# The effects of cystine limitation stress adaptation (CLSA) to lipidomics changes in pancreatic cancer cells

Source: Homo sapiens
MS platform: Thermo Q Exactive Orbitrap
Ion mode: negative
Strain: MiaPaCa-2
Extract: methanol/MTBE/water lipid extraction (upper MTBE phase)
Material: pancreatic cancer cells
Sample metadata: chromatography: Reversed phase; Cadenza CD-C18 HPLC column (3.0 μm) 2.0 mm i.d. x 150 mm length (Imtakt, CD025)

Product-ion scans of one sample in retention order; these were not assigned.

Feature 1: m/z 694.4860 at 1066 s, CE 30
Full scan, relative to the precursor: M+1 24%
[
	303.233 100
	227.202 28
	408.252 19
	228.205 16
	255.233 15
	390.242 11
	256.237 10
	259.243 6
	88.034 3
	86.929 3
]

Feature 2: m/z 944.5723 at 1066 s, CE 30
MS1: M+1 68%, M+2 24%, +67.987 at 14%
[
	112.987 100
	70.061 5
]

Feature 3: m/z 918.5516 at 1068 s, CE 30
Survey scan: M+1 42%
[
	112.987 100
]

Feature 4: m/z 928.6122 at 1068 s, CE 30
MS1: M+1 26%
[
	331.265 100
	329.249 70
	241.012 12
	281.248 7
	860.544 6
	305.250 6
	152.997 5
	224.070 4
	168.044 4
	285.259 4
	96.971 4
	150.964 4
	78.959 4
	332.268 4
	282.253 4
	287.275 3
	720.466 3
	261.028 3
]

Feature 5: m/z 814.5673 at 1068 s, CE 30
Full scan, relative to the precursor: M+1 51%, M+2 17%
[
	279.233 100
	267.233 83
	253.217 25
	293.248 13
	305.248 8
	329.249 7
	168.044 6
	224.070 5
]

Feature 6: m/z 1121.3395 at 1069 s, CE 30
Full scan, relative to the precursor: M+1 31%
[
	985.362 100
	228.082 99
	278.350 75
	695.144 75
	144.108 72
	105.975 71
	577.860 70
	111.130 69
	236.121 69
	309.674 65
	347.105 64
]

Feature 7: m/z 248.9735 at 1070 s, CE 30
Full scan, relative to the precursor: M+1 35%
[
	248.973 100
	112.987 1
	103.921 1
]

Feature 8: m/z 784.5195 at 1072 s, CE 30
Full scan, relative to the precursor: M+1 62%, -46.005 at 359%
[
	281.249 100
	152.997 72
	279.233 59
	78.959 28
	417.241 18
	435.253 8
	307.265 6
	96.971 5
	253.218 4
	739.085 4
	303.233 4
	482.092 4
	356.815 4
	180.788 3
	333.224 3
	250.185 3
	143.886 3
]

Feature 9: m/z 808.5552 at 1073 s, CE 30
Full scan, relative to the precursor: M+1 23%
[
	301.218 100
	152.997 41
	281.249 40
	78.959 29
	255.233 26
	257.228 14
	303.233 14
	253.217 12
	241.012 9
	224.070 8
	362.810 7
	80.995 7
	496.963 7
	202.199 7
]

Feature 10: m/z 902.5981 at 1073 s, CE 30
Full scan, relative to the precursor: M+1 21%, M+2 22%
[
	307.265 100
	305.249 29
	329.249 13
	96.971 12
	303.232 10
	327.234 9
	168.044 8
	96.961 7
	834.521 6
	388.103 6
	413.006 6
	713.611 6
	331.264 6
	78.959 6
	302.240 5
	134.966 5
	244.973 5
	327.792 5
]

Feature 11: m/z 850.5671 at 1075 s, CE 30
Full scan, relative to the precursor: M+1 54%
[
	255.233 100
	327.233 55
	283.243 38
	168.044 11
	480.310 9
	224.070 8
	229.196 7
	256.237 4
	78.959 4
	328.237 3
	59.014 3
]

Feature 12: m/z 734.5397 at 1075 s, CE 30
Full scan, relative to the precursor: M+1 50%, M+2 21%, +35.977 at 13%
[
	225.187 100
	253.217 75
	227.202 67
	78.959 7
	152.997 7
	255.233 6
	578.285 6
	256.236 6
	162.961 5
	288.083 5
	594.946 5
	459.132 5
	447.285 5
	370.967 5
	92.972 5
	335.929 5
	93.107 4
]

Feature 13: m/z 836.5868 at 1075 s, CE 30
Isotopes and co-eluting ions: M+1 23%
[
	303.233 100
	329.249 50
	253.218 46
	152.997 24
	282.252 16
	78.959 16
	541.910 14
	210.047 11
	214.821 10
	507.142 10
	543.161 10
	748.553 10
	85.082 10
	89.041 10
]

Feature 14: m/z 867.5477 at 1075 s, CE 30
[
	61.988 100
	377.247 47
	241.012 36
	69.078 30
	69.080 23
	327.233 20
	283.243 7
	215.207 6
	440.392 5
	620.742 5
	78.959 5
	766.814 5
	347.784 5
	633.200 5
	82.023 5
	118.909 5
	106.901 4
	115.851 4
]

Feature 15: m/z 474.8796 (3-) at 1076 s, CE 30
[
	1384.112 100
	1211.867 94
	242.471 89
	171.530 82
	703.980 82
	542.921 81
	577.346 79
	138.754 77
	343.263 73
	294.889 72
	590.279 72
	123.569 71
	362.677 68
	220.412 66
	147.602 65
]

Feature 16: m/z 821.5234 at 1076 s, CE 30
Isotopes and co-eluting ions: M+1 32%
[
	281.249 100
	269.248 60
	152.997 50
	241.012 49
	258.717 46
	255.234 46
	814.654 35
	708.904 35
	532.977 34
	663.275 33
	285.796 31
	814.997 30
	149.055 29
	113.902 27
	223.165 27
]

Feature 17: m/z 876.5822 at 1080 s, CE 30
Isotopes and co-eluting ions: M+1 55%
[
	281.249 100
	327.233 49
	283.244 25
	168.044 14
	224.069 7
	506.325 4
	78.959 4
]

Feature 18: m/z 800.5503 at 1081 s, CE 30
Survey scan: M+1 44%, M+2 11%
[
	277.217 100
	255.233 78
	251.202 21
	281.249 14
	168.044 8
	253.218 8
	279.233 7
]

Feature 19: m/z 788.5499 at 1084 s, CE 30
[
	281.249 100
	279.233 11
	327.233 8
	265.217 8
	283.243 7
	241.218 6
	253.218 6
	140.013 5
	255.234 5
	267.233 4
	196.039 4
	282.252 3
]

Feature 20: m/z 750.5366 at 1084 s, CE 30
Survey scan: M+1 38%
[
	227.202 100
	255.233 94
	241.218 17
	303.234 12
	168.044 7
	267.233 7
]

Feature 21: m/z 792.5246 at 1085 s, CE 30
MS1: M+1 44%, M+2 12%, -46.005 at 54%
[
	377.247 100
	78.959 27
	395.258 17
	281.249 5
]

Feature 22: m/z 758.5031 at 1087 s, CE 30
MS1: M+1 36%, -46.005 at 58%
[
	255.233 100
	152.997 71
	78.959 47
	281.249 43
	279.232 35
	253.217 26
	391.225 19
	448.283 9
	409.238 8
	708.186 5
	686.197 5
	340.903 5
	274.250 5
	651.342 5
	96.971 4
	745.387 4
	585.399 4
	327.233 4
]

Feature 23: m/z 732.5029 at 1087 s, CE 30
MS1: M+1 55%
[
	327.233 100
	422.269 96
	255.233 77
	283.243 76
	253.217 47
	78.959 45
	152.997 40
	404.258 33
	391.227 14
	229.197 11
	359.734 10
	184.935 10
	330.279 10
	706.413 9
	329.023 9
	64.093 9
	305.896 9
	54.893 9
]

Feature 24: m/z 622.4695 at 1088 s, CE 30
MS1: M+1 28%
[
	112.987 100
	68.996 25
	617.037 3
	544.278 3
	379.130 3
	522.978 3
	607.742 3
]

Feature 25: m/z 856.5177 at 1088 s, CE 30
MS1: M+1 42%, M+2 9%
[
	281.249 100
	327.234 31
	283.243 21
	282.252 7
	112.987 4
	478.296 4
	196.039 4
	140.013 4
]

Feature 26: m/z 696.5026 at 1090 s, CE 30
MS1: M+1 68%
[
	303.234 100
	152.997 46
	78.959 13
	346.836 13
	598.432 12
	479.800 12
	61.988 12
	69.879 12
	255.233 11
	80.078 10
	405.081 10
]

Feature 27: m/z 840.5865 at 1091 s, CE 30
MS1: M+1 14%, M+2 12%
[
	267.233 100
	305.249 75
	279.233 30
	331.265 28
	329.249 19
	293.249 16
	291.234 5
	281.249 5
	253.217 5
	168.044 4
	227.934 3
]

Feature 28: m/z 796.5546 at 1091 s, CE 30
[
	303.233 100
	594.737 10
	770.169 10
	227.915 10
	450.301 10
	61.064 10
	84.990 10
	259.243 10
	399.370 9
	118.933 9
	148.920 9
	276.935 9
	460.474 9
	177.229 9
	284.766 8
	93.869 8
	85.905 8
]

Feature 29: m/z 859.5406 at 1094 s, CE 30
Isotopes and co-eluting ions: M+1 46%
[
	305.249 100
	255.233 99
	241.012 97
	152.997 35
	281.249 25
	279.233 25
	859.541 23
	391.225 19
	223.002 19
	78.959 15
	297.039 12
	553.277 12
	259.023 12
	441.240 6
	306.252 4
	96.971 3
]

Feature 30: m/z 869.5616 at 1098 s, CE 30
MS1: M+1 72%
[
	303.233 100
	403.263 89
	241.012 49
	61.988 27
	565.316 21
	112.987 18
	869.561 17
	583.325 9
	78.959 9
	259.243 9
	223.002 4
	421.273 4
	304.236 3
	227.771 3
	205.197 3
	366.768 3
	403.236 3
]

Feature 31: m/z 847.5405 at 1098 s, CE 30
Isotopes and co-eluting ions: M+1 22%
[
	241.012 100
	267.233 84
	281.249 72
	152.997 37
	295.264 34
	253.218 30
	223.002 22
	847.540 21
	78.959 19
	579.295 16
	297.038 15
	417.242 13
	431.257 13
	259.022 11
	403.226 5
	565.280 5
	282.252 4
	96.971 4
]

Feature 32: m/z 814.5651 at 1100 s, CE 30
[
	305.249 100
	279.233 54
	267.233 50
	307.264 44
	255.233 42
	241.218 14
	227.752 13
	242.222 13
	750.176 12
	800.431 11
	154.007 11
	117.910 11
	542.927 10
	610.834 10
	200.987 10
	72.055 9
]

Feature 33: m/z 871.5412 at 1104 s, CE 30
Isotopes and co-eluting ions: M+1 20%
[
	303.233 100
	269.249 96
	241.012 69
	112.987 39
	152.997 28
	405.241 22
	223.002 19
	78.959 18
	567.295 16
	871.541 13
	297.039 10
	259.243 4
	304.237 4
	585.306 4
]

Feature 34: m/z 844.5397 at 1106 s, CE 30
[
	112.987 100
	303.233 11
	377.247 9
	304.236 8
	241.012 8
]

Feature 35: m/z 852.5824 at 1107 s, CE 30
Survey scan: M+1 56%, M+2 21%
[
	329.249 100
	255.233 70
	303.233 17
	281.249 14
	168.044 8
	285.259 8
	224.070 5
	480.311 4
	330.252 4
]

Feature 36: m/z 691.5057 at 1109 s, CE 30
[
	227.202 100
	255.233 90
	256.236 65
	228.205 55
	168.044 5
	224.070 5
	152.997 4
	78.960 4
]

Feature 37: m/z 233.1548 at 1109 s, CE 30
[
	233.155 100
	83.051 2
]

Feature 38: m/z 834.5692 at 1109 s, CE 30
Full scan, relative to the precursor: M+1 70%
[
	327.233 100
	283.243 69
	464.316 36
	446.305 18
	255.233 9
	152.997 8
	168.044 8
	229.197 7
	59.014 7
	78.959 7
	241.013 5
	98.098 5
	534.336 5
	283.264 5
	281.250 5
	537.721 4
	646.720 4
	224.070 4
]

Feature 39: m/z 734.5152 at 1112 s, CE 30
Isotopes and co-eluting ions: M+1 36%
[
	281.249 100
	282.252 69
	241.218 53
	327.233 30
	242.221 26
	152.997 20
	424.283 19
	283.243 15
	303.233 14
	267.233 5
	225.186 5
	255.234 5
	256.237 5
	249.187 4
	171.007 4
	78.959 4
	402.862 4
	369.994 3
]

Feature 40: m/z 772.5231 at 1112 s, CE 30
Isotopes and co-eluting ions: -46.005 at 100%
[
	281.249 100
	152.997 79
	267.233 58
	303.233 28
	78.959 27
	305.249 15
	306.252 14
	255.233 14
	295.264 12
	435.253 12
	329.249 10
	253.218 9
	417.243 8
	548.397 7
	468.235 7
	231.169 6
	126.074 6
]

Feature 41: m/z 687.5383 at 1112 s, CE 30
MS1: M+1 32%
[
	168.044 100
	78.959 36
]

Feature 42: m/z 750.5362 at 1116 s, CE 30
[
	168.044 100
	227.202 85
	255.233 83
	690.558 64
	78.959 46
	689.555 41
	169.047 24
	170.048 18
	688.552 9
	80.964 4
	122.986 3
]

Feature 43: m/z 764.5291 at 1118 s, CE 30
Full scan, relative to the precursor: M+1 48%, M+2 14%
[
	303.233 100
	281.249 76
	259.243 11
	140.013 10
	196.039 7
	478.294 4
	304.237 3
	78.959 3
]

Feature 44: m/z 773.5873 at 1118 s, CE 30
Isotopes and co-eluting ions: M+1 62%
[
	168.044 100
	713.564 82
	78.959 22
]

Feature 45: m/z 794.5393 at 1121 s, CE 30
[
	377.247 100
	78.959 36
	395.257 16
	61.988 4
	377.226 4
]

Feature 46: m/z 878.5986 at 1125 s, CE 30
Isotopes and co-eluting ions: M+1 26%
[
	255.233 100
	281.249 32
	355.264 16
	301.218 15
	303.233 11
	309.280 10
	329.249 10
	168.044 7
	224.070 6
	257.228 3
	307.264 3
]

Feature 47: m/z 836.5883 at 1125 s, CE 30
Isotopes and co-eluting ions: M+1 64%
[
	327.233 100
	283.243 60
	281.249 59
	152.997 54
	466.331 44
	78.959 23
	331.265 22
	283.264 16
	448.320 15
	284.268 14
	229.197 11
	417.241 10
	59.014 6
	96.971 5
	285.271 5
	282.252 4
]

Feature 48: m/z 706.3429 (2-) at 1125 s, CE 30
[
	377.246 100
	378.249 18
	227.754 14
	395.258 12
	1321.434 12
	1162.128 12
	1390.092 12
	975.982 12
	792.656 12
	684.453 12
	347.148 11
	694.976 11
	196.065 11
	815.982 10
	209.579 10
	441.669 10
	156.996 10
	210.603 10
]

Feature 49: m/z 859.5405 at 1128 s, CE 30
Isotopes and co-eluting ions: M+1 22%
[
	305.249 100
	255.233 77
	241.012 54
	152.997 29
	391.226 25
	297.038 16
	859.539 15
	223.002 14
	78.959 14
	553.279 11
	306.252 4
	571.290 3
	329.249 3
]

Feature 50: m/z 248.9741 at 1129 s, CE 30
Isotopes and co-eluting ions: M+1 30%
[
	248.974 100
	228.990 1
]

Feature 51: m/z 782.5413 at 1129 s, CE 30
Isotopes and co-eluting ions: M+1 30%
[
	253.218 100
	281.249 55
	331.265 33
	140.013 17
	78.959 10
	196.039 4
]

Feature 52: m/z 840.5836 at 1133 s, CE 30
[
	303.233 100
	269.249 48
	327.234 16
	333.282 10
	255.233 7
	281.249 5
	224.070 4
	259.243 4
	304.236 4
	283.244 4
	317.249 4
	494.326 4
	168.044 3
	227.995 3
	328.238 3
]

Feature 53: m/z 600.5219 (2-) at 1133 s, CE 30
[
	554.517 100
	97.260 85
	310.276 79
	97.264 50
	298.276 26
	651.000 22
	240.914 21
	362.433 19
	902.491 18
	327.403 18
	111.841 18
	285.933 17
	251.310 17
	146.255 17
	313.098 16
	114.046 16
	203.390 16
	279.441 16
]

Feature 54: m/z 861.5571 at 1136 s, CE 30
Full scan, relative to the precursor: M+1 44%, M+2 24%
[
	281.249 100
	241.012 42
	152.997 17
	417.242 14
	579.295 10
	223.002 9
	861.555 9
	78.959 7
	297.039 6
	282.252 4
	259.022 3
]

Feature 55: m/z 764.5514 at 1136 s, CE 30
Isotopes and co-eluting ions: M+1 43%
[
	241.218 100
	255.233 94
	303.233 60
	281.249 46
	227.202 17
	269.249 17
	329.249 15
	140.013 8
	168.044 6
	196.039 5
	259.243 5
	68.884 5
	224.070 5
	78.959 4
]

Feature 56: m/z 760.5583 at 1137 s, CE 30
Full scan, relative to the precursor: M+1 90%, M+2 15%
[
	251.202 100
	61.988 29
	466.331 12
	253.217 6
	281.249 4
]

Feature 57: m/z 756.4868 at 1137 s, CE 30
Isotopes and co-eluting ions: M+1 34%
[
	253.218 100
	255.233 29
	140.013 6
	632.367 4
	141.854 4
	632.513 3
	196.039 3
	436.249 3
	113.074 3
	430.737 3
	637.085 3
	77.870 3
	178.849 3
]

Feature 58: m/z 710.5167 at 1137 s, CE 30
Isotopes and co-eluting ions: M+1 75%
[
	303.233 100
	424.285 16
	259.243 14
	406.273 9
]

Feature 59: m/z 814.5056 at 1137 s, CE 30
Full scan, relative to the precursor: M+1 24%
[
	327.233 100
	436.283 51
	112.987 47
	283.243 47
	291.233 24
	418.274 11
	267.233 10
	229.196 9
	59.014 7
	303.233 7
	402.067 7
	669.276 7
	227.970 7
	339.709 6
	65.952 6
	217.925 6
	68.996 6
]

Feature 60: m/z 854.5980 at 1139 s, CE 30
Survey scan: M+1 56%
[
	305.249 100
	281.249 93
	168.044 6
	279.233 4
	224.070 4
	306.252 4
	282.252 4
]

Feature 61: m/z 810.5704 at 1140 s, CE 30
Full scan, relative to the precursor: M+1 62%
[
	303.233 100
	464.315 14
	259.243 8
	446.305 5
	304.237 3
]

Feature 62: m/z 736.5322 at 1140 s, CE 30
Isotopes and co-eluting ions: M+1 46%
[
	329.249 100
	424.285 15
	285.259 10
	303.233 5
	231.212 3
]

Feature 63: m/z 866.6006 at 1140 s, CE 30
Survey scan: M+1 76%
[
	303.233 100
	295.264 58
	168.044 5
	520.342 4
	78.959 3
	224.069 3
	329.251 3
]

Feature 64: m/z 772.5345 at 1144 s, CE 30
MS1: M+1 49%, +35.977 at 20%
[
	327.233 100
	462.300 55
	283.243 46
	78.959 16
	59.014 11
	269.249 10
	78.073 9
	217.895 9
	454.497 9
	229.196 9
	250.960 9
	140.013 8
	622.589 8
	144.083 8
	70.967 8
	96.963 8
	331.293 8
	265.783 8
]

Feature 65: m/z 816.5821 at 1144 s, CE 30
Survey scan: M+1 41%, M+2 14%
[
	267.233 100
	281.249 93
	253.218 31
	295.265 10
	279.233 7
	168.044 7
	269.249 6
	268.236 4
	224.070 4
	282.252 3
]

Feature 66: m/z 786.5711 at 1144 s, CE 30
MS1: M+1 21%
[
	281.249 100
	253.218 67
	277.217 51
	152.997 40
	78.959 18
	417.242 13
	435.253 8
	279.233 6
	282.251 4
	466.330 4
]

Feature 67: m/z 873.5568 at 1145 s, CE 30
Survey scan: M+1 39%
[
	241.012 100
	305.249 99
	269.249 91
	873.556 32
	152.997 30
	223.002 27
	78.959 25
	319.265 25
	255.233 24
	297.038 21
	405.242 19
	259.022 11
	791.998 7
	61.988 7
	791.345 6
	627.391 6
	372.780 5
	720.938 5
]

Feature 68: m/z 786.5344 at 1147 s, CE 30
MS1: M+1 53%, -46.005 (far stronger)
[
	281.249 100
	152.997 38
	253.218 32
	78.959 17
	417.242 11
	277.218 9
	435.252 7
	309.281 4
	282.252 3
]

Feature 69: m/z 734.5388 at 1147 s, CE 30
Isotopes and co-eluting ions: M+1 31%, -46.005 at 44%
[
	227.202 100
	255.233 10
	464.316 4
]

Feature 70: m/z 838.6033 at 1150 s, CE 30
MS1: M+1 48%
[
	303.233 100
	492.346 15
	259.243 9
	304.237 6
	474.336 5
	282.252 3
]

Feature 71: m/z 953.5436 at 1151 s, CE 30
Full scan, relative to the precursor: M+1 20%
[
	283.264 100
	303.233 96
	241.012 82
	885.555 70
	419.257 41
	581.312 37
	152.997 30
	223.002 19
	297.038 15
	78.959 12
	259.243 12
	259.022 8
	599.325 7
	886.558 6
	304.237 5
	96.971 5
	284.269 4
	437.268 3
]

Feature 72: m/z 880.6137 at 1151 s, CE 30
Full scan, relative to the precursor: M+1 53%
[
	253.218 100
	305.249 81
	281.249 77
	359.296 51
	307.264 51
	331.264 38
	279.233 27
	333.280 13
	168.044 6
	224.070 6
	282.864 4
	846.632 4
	617.055 4
	728.514 4
	282.252 4
	247.877 4
	830.125 3
	212.156 3
]

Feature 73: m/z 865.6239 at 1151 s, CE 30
[
	329.249 100
	330.252 58
	492.346 13
	493.349 11
	282.253 7
	303.234 7
	285.259 5
	474.335 4
	269.249 4
	281.249 4
	286.262 3
]

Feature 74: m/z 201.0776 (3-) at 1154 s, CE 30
[
	201.078 100
	87.009 86
	139.114 35
	183.103 32
	57.034 27
	59.014 20
	99.046 17
	157.088 8
	113.062 8
	97.067 7
	75.009 7
	70.651 7
	139.078 6
	83.051 5
	180.993 5
	141.057 5
	97.261 5
	129.057 5
]
